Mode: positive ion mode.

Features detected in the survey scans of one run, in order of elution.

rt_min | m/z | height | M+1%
17.24 | 545.468 | 2.3e1 | -
17.24 | 507.458 | 2.2e1 | -
17.24 | 509.483 | 2.1e1 | -
17.24 | 158.969 | 1.8e1 | -
17.24 | 527.541 | 1.6e1 | -
17.24 | 358.264 | 1.2e1 | -
17.24 | 557.582 | 1.2e1 | -
17.25 | 561.507 | 4.0e1 | -
17.25 | 572.518 | 3.5e1 | -
17.25 | 535.498 | 3.2e1 | -
17.25 | 570.592 | 3.2e1 | -
17.25 | 498.510 | 3.0e1 | -
17.25 | 526.443 | 2.9e1 | -
17.25 | 542.571 | 2.8e1 | -
17.25 | 575.416 | 2.6e1 | -
17.25 | 511.511 | 2.4e1 | -
17.25 | 112.095 | 2.1e1 | -
17.25 | 530.473 | 2.0e1 | -
17.25 | 486.499 | 1.4e1 | -
17.26 | 673.633 | 5.2e1 | -
17.26 | 522.502 | 5.0e1 | -
17.26 | 536.514 | 4.4e1 | -
17.26 | 357.271 | 4.3e1 | -
17.26 | 675.650 | 4.1e1 | -
17.26 | 441.309 | 4.1e1 | -
17.26 | 519.462 | 2.2e1 | -
17.26 | 105.957 | 1.1e1 | -
17.27 | 553.542 | 4.3e1 | -
17.27 | 391.294 | 3.4e1 | -
17.27 | 734.728 | 3.3e1 | -
17.27 | 406.337 | 2.9e1 | -
17.27 | 724.675 | 2.9e1 | -
17.27 | 728.622 | 2.8e1 | -
17.27 | 684.210 | 2.7e1 | -
17.27 | 513.412 | 1.7e1 | -
17.28 | 708.697 | 4.3e1 | -
17.28 | 600.545 | 4.3e1 | -
17.28 | 534.498 | 4.1e1 | -
17.28 | 586.536 | 4.1e1 | -
17.28 | 611.638 | 3.3e1 | -
17.28 | 421.333 | 3.2e1 | -
17.28 | 685.638 | 3.0e1 | -
17.28 | 385.294 | 2.8e1 | -
17.28 | 639.667 | 2.6e1 | -
17.28 | 707.681 | 2.3e1 | -
17.28 | 485.386 | 1.6e1 | -
17.28 | 573.512 | 4.1e1 | -
17.28 | 520.474 | 3.2e1 | -
17.28 | 542.451 | 2.8e1 | -
17.28 | 558.509 | 2.6e1 | -
17.28 | 438.386 | 2.0e1 | -
17.28 | 501.419 | 1.5e1 | -
17.29 | 561.516 | 4.1e1 | -
17.29 | 570.470 | 3.6e1 | -
17.29 | 547.501 | 3.6e1 | -
17.29 | 399.323 | 3.4e1 | -
17.29 | 371.279 | 2.5e1 | -
17.29 | 102.091 | 2.4e1 | -
17.30 | 419.322 | 4.5e1 | -
17.30 | 549.517 | 4.0e1 | -
17.30 | 406.327 | 2.6e1 | -
17.31 | 575.530 | 5.0e1 | -
17.31 | 615.568 | 4.6e1 | -
17.31 | 547.494 | 3.4e1 | -
17.31 | 523.498 | 3.4e1 | -
17.31 | 542.562 | 2.5e1 | -
17.31 | 754.707 | 2.2e1 | -
17.31 | 959.601 | 1.9e1 | -
17.31 | 261.138 | 1.9e1 | -
17.32 | 710.678 | 4.0e1 | -
17.32 | 560.517 | 3.8e1 | -
17.32 | 539.528 | 3.8e1 | -
17.32 | 732.696 | 3.8e1 | -
17.32 | 599.524 | 3.5e1 | -
17.32 | 583.599 | 2.9e1 | -
17.32 | 717.655 | 2.8e1 | -
17.32 | 273.171 | 2.4e1 | -
17.32 | 736.580 | 2.2e1 | -
17.32 | 103.956 | 2.0e1 | -
17.33 | 718.707 | 4.1e1 | -
17.33 | 655.595 | 3.9e1 | -
17.33 | 613.543 | 3.7e1 | -
17.33 | 509.474 | 2.6e1 | -
17.33 | 693.485 | 2.0e1 | -
17.33 | 493.451 | 1.7e1 | -
17.33 | 331.212 | 1.3e1 | -
17.34 | 534.509 | 3.6e1 | -
17.34 | 584.520 | 3.5e1 | -
17.34 | 597.613 | 3.1e1 | -
17.34 | 226.958 | 2.2e1 | -
17.34 | 511.508 | 2.0e1 | -
17.34 | 537.522 | 4.3e1 | -
17.34 | 535.505 | 4.3e1 | -
17.34 | 704.699 | 4.1e1 | -
17.34 | 683.617 | 3.4e1 | -
17.34 | 533.479 | 2.9e1 | -
17.34 | 265.968 | 2.8e1 | -
17.35 | 682.646 | 4.8e1 | -
17.35 | 668.647 | 4.5e1 | -
17.35 | 553.551 | 4.3e1 | -
17.35 | 689.655 | 3.7e1 | -
17.35 | 521.485 | 3.5e1 | -
17.35 | 519.468 | 3.0e1 | -
17.35 | 498.503 | 2.5e1 | -
17.35 | 170.098 | 1.0e1 | -
17.36 | 628.579 | 5.0e1 | -
17.36 | 567.561 | 4.4e1 | -
17.36 | 677.681 | 3.7e1 | -
17.36 | 716.708 | 3.1e1 | -
17.36 | 484.493 | 2.2e1 | -
17.36 | 415.300 | 2.2e1 | -
17.36 | 304.983 | 1.6e1 | -
17.37 | 696.668 | 3.9e1 | -
17.37 | 716.692 | 3.8e1 | -
17.37 | 627.569 | 3.7e1 | -
17.37 | 429.321 | 3.2e1 | -
17.37 | 507.461 | 2.9e1 | -
17.37 | 559.508 | 2.8e1 | -
17.37 | 625.658 | 2.6e1 | -
17.37 | 355.290 | 1.6e1 | -
17.37 | 527.544 | 1.6e1 | -
17.38 | 702.684 | 5.0e1 | -
17.38 | 510.504 | 4.2e1 | -
17.38 | 567.567 | 4.1e1 | -
17.38 | 615.555 | 4.1e1 | -
17.38 | 385.304 | 2.8e1 | -
17.38 | 725.671 | 2.6e1 | -
17.38 | 737.687 | 2.5e1 | -
17.38 | 391.291 | 2.1e1 | -
17.39 | 385.292 | 3.1e1 | -
17.39 | 584.619 | 2.8e1 | -
17.39 | 544.480 | 2.1e1 | -
17.39 | 478.435 | 1.9e1 | -
17.39 | 495.470 | 1.8e1 | -
17.39 | 105.957 | 1.3e1 | -
17.39 | 601.548 | 4.7e1 | -
17.39 | 532.486 | 3.2e1 | -
17.39 | 265.971 | 2.8e1 | -
17.39 | 569.595 | 2.5e1 | -
17.39 | 707.500 | 1.6e1 | -
17.40 | 565.556 | 4.9e1 | -
17.40 | 217.112 | 3.1e1 | -
17.40 | 664.450 | 2.2e1 | -
17.40 | 569.472 | 2.2e1 | -
17.40 | 556.460 | 1.9e1 | -
17.40 | 488.376 | 1.5e1 | -
17.40 | 380.333 | 1.4e1 | -
17.40 | 366.318 | 1.3e1 | -
17.40 | 811.743 | 9.1e0 | -
17.41 | 518.473 | 2.7e1 | -
17.41 | 533.374 | 2.2e1 | -
17.41 | 619.450 | 1.9e1 | -
17.41 | 770.744 | 1.2e1 | -
17.41 | 147.936 | 1.1e1 | -
17.42 | 617.568 | 5.1e1 | -
17.42 | 587.520 | 4.0e1 | -
17.42 | 445.318 | 3.7e1 | -
17.42 | 639.653 | 2.9e1 | -
17.42 | 764.740 | 2.2e1 | -
17.42 | 514.538 | 1.8e1 | -
17.42 | 479.439 | 1.7e1 | -
17.43 | 560.512 | 4.6e1 | -
17.43 | 585.521 | 3.9e1 | -
17.43 | 313.237 | 2.7e1 | -
17.43 | 557.478 | 2.3e1 | -
17.43 | 505.453 | 1.8e1 | -
17.43 | 327.262 | 1.3e1 | -
17.44 | 591.568 | 5.0e1 | -
17.44 | 586.529 | 4.2e1 | -
17.44 | 671.613 | 3.8e1 | -
17.44 | 546.511 | 3.3e1 | -
17.44 | 339.346 | 2.7e1 | -
17.44 | 544.499 | 1.7e1 | -
17.45 | 510.498 | 3.7e1 | -
17.45 | 525.517 | 3.1e1 | -
17.45 | 584.611 | 3.1e1 | -
17.45 | 545.487 | 3.0e1 | -
17.45 | 506.471 | 2.5e1 | -
17.45 | 696.660 | 4.7e1 | -
17.45 | 833.476 | 4.6e1 | -
17.45 | 669.608 | 4.0e1 | -
17.45 | 573.511 | 3.6e1 | -
17.45 | 681.710 | 3.4e1 | -
17.45 | 532.480 | 3.3e1 | -
17.45 | 788.470 | 2.8e1 | -
17.45 | 492.455 | 2.8e1 | -
17.45 | 413.268 | 2.8e1 | -
17.45 | 498.504 | 2.5e1 | -
17.46 | 601.541 | 4.3e1 | -
17.46 | 535.491 | 3.6e1 | -
17.46 | 708.500 | 3.3e1 | -
17.46 | 571.485 | 2.6e1 | -
17.46 | 440.363 | 2.2e1 | -
17.46 | 491.427 | 1.8e1 | -
17.47 | 357.263 | 4.0e1 | -
17.47 | 553.543 | 3.8e1 | -
17.47 | 558.513 | 2.9e1 | -
17.47 | 539.527 | 2.8e1 | -
17.47 | 265.966 | 2.4e1 | -
17.48 | 637.643 | 4.6e1 | -
